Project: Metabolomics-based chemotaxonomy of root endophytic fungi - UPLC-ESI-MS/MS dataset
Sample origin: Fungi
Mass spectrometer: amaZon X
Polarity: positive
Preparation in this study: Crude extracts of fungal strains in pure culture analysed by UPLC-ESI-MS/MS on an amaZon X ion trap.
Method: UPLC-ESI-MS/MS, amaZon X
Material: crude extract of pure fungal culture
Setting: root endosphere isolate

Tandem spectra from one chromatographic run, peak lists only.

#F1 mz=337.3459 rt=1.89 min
strong (>30%): 189.029 205.084 249.067 267.069
medium (5-30%): 143.088 190.037 206.055 221.066 231.051 268.051 319.112
weak (<5%): 115.095 222.011 232.059 250.013 303.290

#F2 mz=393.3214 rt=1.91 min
strong (>30%): 268.117 269.173
medium (5-30%): 149.112 166.039 170.971 214.969 224.116 249.189 251.178 267.142 284.084 291.168 309.245 331.197 335.251 348.021 363.181 372.038 375.287 376.067 376.278 377.280 378.223
weak (<5%): 173.073 179.178 184.109 191.181 214.055 274.131 280.267 323.155 327.979 331.764 356.030 370.046 373.950

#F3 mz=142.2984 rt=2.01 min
strong (>30%): 114.022
medium (5-30%): 124.114

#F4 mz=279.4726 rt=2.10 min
strong (>30%): 149.059 208.132 219.048 219.990 236.946 244.206 259.976 263.303
medium (5-30%): 120.962 123.022 137.053 145.072 147.106 158.865 161.053 162.990 165.102 180.053 182.085 187.116 189.922 190.156 203.845 205.115 208.960 215.272 222.115 229.866 243.117 245.126 248.959 250.087 261.046 262.100 263.068 269.855

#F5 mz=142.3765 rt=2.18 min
strong (>30%): 124.991

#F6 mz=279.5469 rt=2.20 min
strong (>30%): 149.072 204.135 204.925 217.032 219.043 219.990 230.115 261.077 262.059 263.314
medium (5-30%): 123.085 134.865 137.178 165.053 167.006 177.022 179.933 190.241 207.022 207.980 209.105 231.947 233.272 233.836 234.892 237.272 238.897 245.078 245.260 251.209 252.011 254.803 260.150 263.060 266.949 277.928

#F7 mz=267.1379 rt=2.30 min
strong (>30%): 143.051 189.049 205.051 249.053
medium (5-30%): 109.111 149.022 169.069 181.116 188.196 189.980 203.042 206.070 220.081 239.058 247.150 247.969 250.078
weak (<5%): 118.969 131.085 136.016 179.183 194.928 209.084 212.022 222.107 225.897 233.127 238.022

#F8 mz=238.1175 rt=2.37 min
strong (>30%): 206.115 219.195
medium (5-30%): 107.131 117.985 163.198 176.974 191.147 191.956 193.048 194.021 195.170 203.166 218.154 220.935 221.170
weak (<5%): 111.105 123.115 133.147 134.968 137.084 164.991 179.093 201.201 219.865

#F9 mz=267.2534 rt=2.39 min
strong (>30%): 143.021 189.001 205.046
medium (5-30%): 135.964 190.030 204.033 206.130 220.063 220.991 231.084 247.111 248.065 249.040 250.014
weak (<5%): 144.090 178.990 193.143 197.085 219.147 222.056 224.859 244.170 257.272

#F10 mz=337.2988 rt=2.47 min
strong (>30%): 189.048 205.090 231.032 249.064 267.046
medium (5-30%): 143.076 190.057 206.106 221.068 231.988 250.031 268.085
weak (<5%): 144.025 203.026 222.110 319.055

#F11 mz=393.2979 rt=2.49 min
strong (>30%): 268.158 269.127 376.284
medium (5-30%): 149.010 171.130 185.226 211.093 241.145 248.993 251.088 253.100 267.188 280.075 281.062 309.068 335.249 352.180 361.260 362.103 374.062 374.982 375.297 377.249
weak (<5%): 167.033 195.119 223.090 224.057 225.145 226.259 227.097 235.902 265.084 283.210 319.054 336.200 378.280

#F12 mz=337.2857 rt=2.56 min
strong (>30%): 143.066 189.029 205.080 267.051
medium (5-30%): 115.101 190.040 206.075 221.070 231.052 249.049 250.052 268.093
weak (<5%): 144.053 193.033 203.075 232.037 319.006

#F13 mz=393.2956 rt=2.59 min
strong (>30%): 268.125 269.146
medium (5-30%): 174.132 211.106 213.047 225.177 227.147 240.135 251.091 259.062 267.146 279.146 280.103 281.035 309.152 335.267 352.196 371.193 374.110 375.231 376.276 377.116
weak (<5%): 157.195 194.076 224.121 241.083 246.022 249.070 253.166 254.968 299.109 310.041 319.128 341.865 352.928 377.357

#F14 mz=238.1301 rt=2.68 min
strong (>30%): 206.048 219.078
medium (5-30%): 118.053 119.075 125.057 135.129 149.095 163.154 175.098 175.989 177.945 190.058 190.910 192.104 196.106 200.997 201.243 207.026 208.971 210.115 213.897 215.051 217.999 220.071 221.010
weak (<5%): 109.118 127.115 131.053 133.116 141.115 154.058 158.992 183.865 189.053 195.179 204.897

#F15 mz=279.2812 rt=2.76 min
strong (>30%): 121.154 147.074 167.056 179.992 198.053 219.022 233.919 249.991 261.112 263.288 267.174
medium (5-30%): 135.092 147.958 155.055 195.177 201.003 203.053 207.260 214.053 217.962 219.990 223.112 225.215 226.148 232.085 235.209 236.242 243.179 251.116 252.178 253.057 260.787 261.897 262.274 263.061 268.161

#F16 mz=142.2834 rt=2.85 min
strong (>30%): 114.026 123.116
medium (5-30%): 124.928

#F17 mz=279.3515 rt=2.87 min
strong (>30%): 149.015 200.961 219.026 233.951 261.105 262.166
medium (5-30%): 135.178 153.053 167.054 168.053 177.130 178.928 179.943 182.115 190.920 203.178 204.931 207.899 209.933 219.865 224.947 229.982 232.067 233.032 234.937 241.928 243.157 245.088 248.959 252.084 253.243 256.881 259.960 260.803 261.903 263.232

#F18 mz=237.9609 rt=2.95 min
strong (>30%): 206.074 219.135
medium (5-30%): 118.091 149.115 150.032 152.834 161.060 162.116 164.113 171.053 177.078 178.088 190.940 191.142 193.073 201.084 203.056 207.032 209.147 218.158 220.007 234.928
weak (<5%): 110.022 111.084 135.024 165.960 195.050 213.918 219.778

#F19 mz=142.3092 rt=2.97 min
strong (>30%): 113.835 115.147 125.147

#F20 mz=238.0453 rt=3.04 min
strong (>30%): 206.071 219.131
medium (5-30%): 109.057 118.036 119.109 149.003 163.117 176.053 177.051 192.147 201.057 202.994 207.038 208.139 209.154 220.203 221.097 227.899
weak (<5%): 149.960 162.937 175.209 218.209 236.022

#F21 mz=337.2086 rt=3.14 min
strong (>30%): 189.045 205.083 249.047 267.047
medium (5-30%): 143.043 190.016 193.064 206.102 221.069 231.087 250.040 268.098
weak (<5%): 115.076 203.119

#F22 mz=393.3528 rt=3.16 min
strong (>30%): 268.173 269.167
medium (5-30%): 211.132 251.202 267.126 280.035 311.273 328.950 331.026 358.035 366.164 373.963 374.198 375.134 376.289 377.225
weak (<5%): 195.072 199.107 239.125 252.240 265.100 266.156 292.042 295.858 317.985 330.046 335.215 335.409 348.967 349.293 360.146 365.187 370.221 375.962 378.175 380.902

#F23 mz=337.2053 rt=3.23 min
strong (>30%): 189.020 205.063 249.069 267.068
medium (5-30%): 143.093 190.060 206.117 221.039 231.053 268.105
weak (<5%): 144.124 222.132 232.029 250.031 321.120 322.130

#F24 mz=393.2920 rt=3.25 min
strong (>30%): 267.185 268.144 269.130
medium (5-30%): 148.961 169.073 174.152 195.018 199.050 213.070 222.084 251.170 264.011 265.127 280.099 281.174 293.251 309.226 310.216 323.237 335.282 349.029 351.651 358.022 361.205 363.139 365.147 368.760 374.051 375.206 376.071 376.365 376.992 381.457
weak (<5%): 225.053 227.075 382.272

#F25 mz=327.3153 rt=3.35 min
strong (>30%): 133.056 267.085 299.978 308.167 309.189 310.007
medium (5-30%): 132.839 149.992 167.928 177.141 177.897 181.084 182.928 192.959 198.928 208.053 223.053 224.054 228.110 228.990 235.241 236.084 239.009 254.022 266.188 268.243 280.307 283.195 285.032 298.116 303.796 310.224 310.920 321.115

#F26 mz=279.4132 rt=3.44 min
strong (>30%): 145.044 179.964 182.008 214.960 218.948 260.134 261.141 261.993 263.169
medium (5-30%): 117.115 134.178 137.022 149.071 168.991 174.053 181.116 182.991 192.803 200.959 204.774 204.998 209.084 219.772 220.866 221.129 232.116 236.053 250.119 253.053 256.839 258.908 264.240

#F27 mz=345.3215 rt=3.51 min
strong (>30%): 313.057
medium (5-30%): 169.088 314.086 327.064

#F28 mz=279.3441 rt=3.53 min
strong (>30%): 120.116 121.063 160.189 206.993 207.236 219.046 220.139 233.101 234.926 238.933 242.955 256.053 261.019 261.219 262.143 262.979 276.835
medium (5-30%): 105.074 137.116 138.053 163.116 167.070 167.828 175.037 200.866 201.088 202.083 203.990 209.108 220.914 224.744 237.224 238.273 243.227 259.833 260.050

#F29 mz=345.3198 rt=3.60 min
strong (>30%): 313.078
medium (5-30%): 169.085 314.073 327.147 328.125
weak (<5%): 326.080

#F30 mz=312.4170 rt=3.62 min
strong (>30%): 145.062 177.050 188.034
medium (5-30%): 117.075 146.065 175.096 178.106 189.045
weak (<5%): 176.086

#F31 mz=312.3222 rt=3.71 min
strong (>30%): 145.077 177.058 188.036
medium (5-30%): 117.092 146.052 175.126 178.062 189.050 267.081 293.048 294.062 295.103 310.370
weak (<5%): 114.096 176.093 253.036 254.117 265.147 294.240

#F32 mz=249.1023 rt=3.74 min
strong (>30%): 159.068 187.115 189.072 193.145 221.071 231.058 232.120
medium (5-30%): 129.133 131.113 143.022 144.084 151.093 161.106 173.147 177.021 190.026 191.074 194.053 198.991 200.908 201.152 204.059 205.088 205.896 207.084 208.866 215.115 216.834 217.920 219.007 220.059 229.087 230.027 231.249 233.076 233.968

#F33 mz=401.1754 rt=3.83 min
strong (>30%): 330.120 369.105 383.111
medium (5-30%): 167.104 217.070 247.028 331.098 339.070 351.116 352.110 370.096 371.073 373.123 384.121
weak (<5%): 205.092 323.102 341.121 381.151

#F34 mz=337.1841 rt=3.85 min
strong (>30%): 189.042 205.065 267.055
medium (5-30%): 143.068 206.094 221.111 231.015 249.070 268.069
weak (<5%): 115.125 190.003 203.061 220.075 318.975 320.066

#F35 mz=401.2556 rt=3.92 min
strong (>30%): 369.098 383.119
medium (5-30%): 167.070 205.029 247.068 330.080 331.058 339.062 351.077 370.051 371.048 373.131 374.218 382.177 384.167 385.046
weak (<5%): 169.116 211.897 217.074 229.110 246.170 289.091 301.135 302.016 315.195 343.159 352.191 356.067 357.239 358.067 361.959 367.978 380.121 381.256 381.842 385.292

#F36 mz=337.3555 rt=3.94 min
strong (>30%): 189.039 205.086 267.033
medium (5-30%): 143.039 190.090 206.079 221.086 231.041 249.049 250.116 268.065 321.380
weak (<5%): 115.062 144.005 193.118 232.060 319.109 320.079

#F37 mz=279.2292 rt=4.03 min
strong (>30%): 120.086 200.958 219.040 260.097 261.039 262.095 263.133
medium (5-30%): 109.084 113.114 123.021 135.144 142.061 145.996 152.084 164.022 168.053 173.034 177.019 178.097 189.084 191.023 196.084 203.070 206.150 208.053 219.991 224.022 225.053 232.115 233.001 234.912 236.803 237.150 242.115 250.056 268.929

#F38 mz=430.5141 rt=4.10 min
strong (>30%): 193.111 234.128 267.159 394.260 398.252 411.096 412.229
medium (5-30%): 145.110 157.119 167.166 181.135 195.145 206.044 207.046 209.060 216.109 221.102 235.223 236.131 249.100 251.119 263.136 268.183 299.993 310.173 313.255 331.962 342.398 382.238 385.131 399.286 413.087 413.269 414.129 414.887 415.138

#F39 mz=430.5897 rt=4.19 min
strong (>30%): 216.075 310.093 402.149 411.065 412.196 413.225 415.201
medium (5-30%): 164.996 193.084 206.957 209.053 223.045 267.166 295.984 299.918 318.054 328.166 331.964 333.978 336.980 352.980 358.029 365.946 366.927 386.142 388.083 394.280 397.125 399.000 400.358 402.896 404.117 405.711 410.029 414.108 416.460

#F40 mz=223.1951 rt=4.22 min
strong (>30%): 122.102 123.118 128.959 163.059 187.053 193.041 204.094 206.963 207.961
medium (5-30%): 111.084 116.997 137.050 139.115 159.837 160.987 161.186 165.178 166.021 167.053 178.041 179.085 181.023 185.959 190.022 191.057 195.072 203.168 205.041
